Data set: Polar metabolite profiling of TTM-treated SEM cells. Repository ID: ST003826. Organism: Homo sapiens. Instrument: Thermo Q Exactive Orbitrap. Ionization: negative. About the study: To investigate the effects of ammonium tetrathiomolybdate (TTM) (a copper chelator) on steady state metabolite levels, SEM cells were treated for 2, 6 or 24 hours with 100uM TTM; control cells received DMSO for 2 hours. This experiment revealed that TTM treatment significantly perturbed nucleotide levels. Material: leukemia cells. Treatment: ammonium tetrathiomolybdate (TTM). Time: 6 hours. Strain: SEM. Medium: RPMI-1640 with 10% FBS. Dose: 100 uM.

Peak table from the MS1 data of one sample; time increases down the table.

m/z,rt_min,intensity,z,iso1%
266.087,9.13,1.7e6,-,-
397.025,9.13,6.9e5,-,-
236.049,9.13,5.1e5,-,-
478.067,9.13,3.9e5,-,-
121.040,9.13,3.5e5,-,-
169.007,9.13,3.3e5,-,-
509.094,9.13,3.2e5,-,-
354.104,9.13,3.2e5,-,-
278.040,9.13,3.1e5,-,-
497.094,9.15,9.8e5,-,-
295.047,9.15,7.2e5,-,-
435.058,9.15,6.4e5,-,-
346.991,9.15,5.4e5,-,-
247.093,9.15,3.6e5,-,-
471.104,9.15,3.3e5,-,-
190.072,9.17,7.1e5,-,-
151.024,9.17,4.2e5,-,-
135.035,9.17,3.1e5,-,-
238.035,9.17,3.1e5,-,-
227.201,9.17,2.8e5,-,-
118.004,9.17,2.7e5,-,-
361.058,9.17,2.3e5,-,-
345.082,9.17,2.3e5,-,-
114.019,9.19,9.0e5,-,-
123.902,9.19,7.3e5,-,-
166.051,9.19,5.4e5,-,-
475.002,9.19,5.0e5,-,-
178.035,9.19,3.9e5,-,-
354.046,9.19,3.1e5,-,-
374.090,9.19,2.7e5,-,-
152.035,9.20,1.2e6,-,-
186.004,9.20,8.8e5,-,-
194.038,9.20,2.6e5,-,-
261.072,9.22,3.0e6,1,12
96.977,9.22,5.9e5,-,-
495.079,9.22,3.7e5,-,-
165.033,9.22,3.3e5,-,-
208.025,9.22,3.0e5,-,-
505.012,9.22,2.9e5,-,-
304.060,9.22,2.5e5,-,-
362.072,9.22,2.4e5,-,-
164.035,9.22,2.2e5,-,-
113.035,9.24,1.3e6,-,-
255.050,9.24,8.0e5,-,-
136.040,9.24,6.3e5,-,-
81.046,9.24,4.7e5,-,-
293.032,9.24,4.5e5,-,-
325.020,9.24,4.1e5,-,-
99.045,9.24,3.4e5,-,-
191.056,9.24,3.0e5,-,-
290.059,9.24,2.8e5,-,-
169.014,9.26,2.6e6,-,-
168.030,9.26,1.5e6,-,-
275.021,9.26,4.0e5,-,-
254.030,9.26,3.7e5,-,-
172.957,9.28,8.4e5,-,-
353.053,9.28,6.4e5,-,-
379.063,9.28,3.9e5,-,-
389.052,9.28,2.9e5,-,-
315.072,9.28,2.7e5,-,-
433.061,9.28,2.3e5,-,-
180.030,9.30,6.5e5,-,-
178.992,9.30,3.3e5,-,-
159.066,9.30,2.8e5,-,-
185.009,9.32,2.1e6,-,-
166.054,9.32,1.2e6,-,-
80.965,9.32,1.1e6,-,-
231.062,9.32,8.5e5,-,-
379.113,9.32,5.8e5,-,-
183.049,9.32,3.1e5,-,-
465.087,9.32,2.5e5,-,-
393.103,9.34,1.0e6,-,-
375.074,9.34,2.6e5,-,-
302.088,9.34,2.5e5,-,-
111.008,9.36,8.2e5,-,-
288.083,9.38,1.8e6,-,-
210.040,9.38,7.6e5,-,-
237.124,9.38,4.6e5,-,-
111.045,9.38,3.1e5,-,-
225.040,9.38,3.0e5,-,-
535.026,9.40,5.8e5,-,-
348.056,9.40,5.6e5,-,-
283.045,9.40,5.5e5,-,-
222.004,9.40,4.8e5,-,-
216.098,9.40,3.5e5,-,-
378.075,9.40,2.9e5,-,-
460.899,9.40,2.4e5,-,-
248.973,9.40,2.3e5,-,-
479.103,9.40,2.3e5,-,-
296.098,9.42,5.8e5,-,-
152.988,9.44,3.7e6,-,-
336.062,9.44,3.4e6,-,-
365.053,9.44,3.3e6,-,-
364.990,9.44,3.3e6,-,-
437.074,9.44,2.9e6,-,-
350.975,9.44,2.7e6,-,-
155.000,9.44,2.6e6,-,-
371.018,9.44,2.0e6,-,-
305.032,9.44,2.0e6,-,-
379.068,9.44,1.8e6,-,-
409.080,9.44,1.6e6,-,-
276.040,9.44,1.4e6,-,-
421.079,9.44,1.3e6,-,-
407.063,9.44,1.3e6,-,-
391.069,9.44,1.2e6,-,-
201.051,9.44,9.5e5,-,-
168.984,9.44,9.2e5,-,-
364.058,9.44,9.1e5,-,-
479.084,9.44,8.0e5,-,-
312.072,9.44,5.2e5,-,-
389.053,9.44,4.9e5,-,-
363.995,9.44,4.7e5,-,-
178.014,9.44,4.2e5,-,-
185.969,9.44,4.2e5,-,-
323.042,9.44,4.0e5,-,-
193.007,9.44,3.9e5,-,-
146.038,9.45,8.6e5,-,-
493.100,9.45,2.8e5,-,-
229.976,9.47,2.5e6,-,-
356.062,9.47,2.1e6,-,-
389.072,9.47,7.3e5,-,-
449.093,9.47,4.9e5,-,-
243.062,9.47,4.8e5,-,-
420.095,9.47,4.6e5,-,-
420.114,9.47,4.3e5,-,-
370.078,9.47,3.9e5,-,-
372.056,9.47,3.2e5,-,-
427.035,9.47,3.0e5,-,-
315.080,9.49,3.0e6,1,10
449.074,9.49,2.4e6,-,-
321.046,9.49,2.0e6,-,-
337.077,9.49,1.8e6,-,-
299.040,9.49,1.7e6,-,-
273.061,9.49,1.5e6,-,-
391.088,9.49,1.2e6,-,-
375.057,9.49,1.1e6,-,-
254.066,9.49,8.6e5,-,-
318.083,9.49,7.7e5,-,-
444.078,9.49,7.6e5,-,-
153.030,9.49,6.8e5,-,-
419.083,9.49,6.7e5,-,-
352.096,9.49,5.7e5,-,-
377.053,9.49,5.7e5,-,-
328.067,9.49,5.6e5,-,-
306.083,9.49,5.6e5,-,-
158.046,9.49,4.6e5,-,-
242.030,9.49,4.5e5,-,-
388.088,9.49,4.1e5,-,-
254.030,9.49,4.0e5,-,-
383.083,9.49,3.9e5,-,-
434.094,9.49,3.6e5,-,-
404.083,9.49,3.5e5,-,-
86.025,9.49,3.4e5,-,-
391.051,9.49,3.2e5,-,-
381.104,9.51,2.6e6,1,17
152.059,9.51,2.1e6,-,-
384.057,9.51,2.1e6,1,22
173.009,9.51,1.5e6,-,-
271.045,9.51,1.4e6,-,-
348.093,9.51,1.3e6,-,-
367.088,9.51,1.2e6,-,-
291.072,9.51,1.1e6,-,-
249.061,9.51,1.1e6,-,-
246.061,9.51,1.0e6,-,-
301.056,9.51,9.5e5,-,-
288.072,9.51,8.8e5,-,-
405.067,9.51,8.5e5,-,-
124.004,9.51,7.9e5,-,-
322.077,9.51,7.7e5,-,-
282.061,9.51,7.6e5,-,-
378.104,9.51,7.6e5,-,-
417.067,9.51,7.5e5,-,-
241.035,9.51,7.3e5,-,-
346.078,9.51,7.2e5,-,-
358.077,9.51,6.3e5,-,-
341.051,9.51,6.2e5,-,-
124.988,9.51,6.1e5,-,-
421.099,9.51,5.9e5,-,-
448.077,9.51,5.8e5,-,-
258.061,9.51,5.8e5,-,-
343.067,9.51,5.6e5,-,-
185.986,9.51,5.5e5,-,-
234.025,9.51,5.4e5,-,-
376.088,9.51,5.2e5,-,-
140.035,9.51,4.9e5,-,-
360.093,9.51,4.9e5,-,-
202.011,9.51,4.9e5,-,-
285.061,9.51,4.8e5,-,-
208.046,9.51,4.8e5,-,-
348.074,9.51,4.7e5,-,-
333.082,9.51,4.2e5,-,-
310.056,9.51,4.1e5,-,-
268.046,9.51,4.0e5,-,-
406.099,9.51,4.0e5,-,-
215.056,9.51,3.7e5,-,-
431.082,9.51,3.4e5,-,-
521.094,9.51,2.7e5,-,-
74.025,9.53,3.2e6,-,-
377.072,9.53,2.4e6,-,-
317.051,9.53,2.4e6,1,18
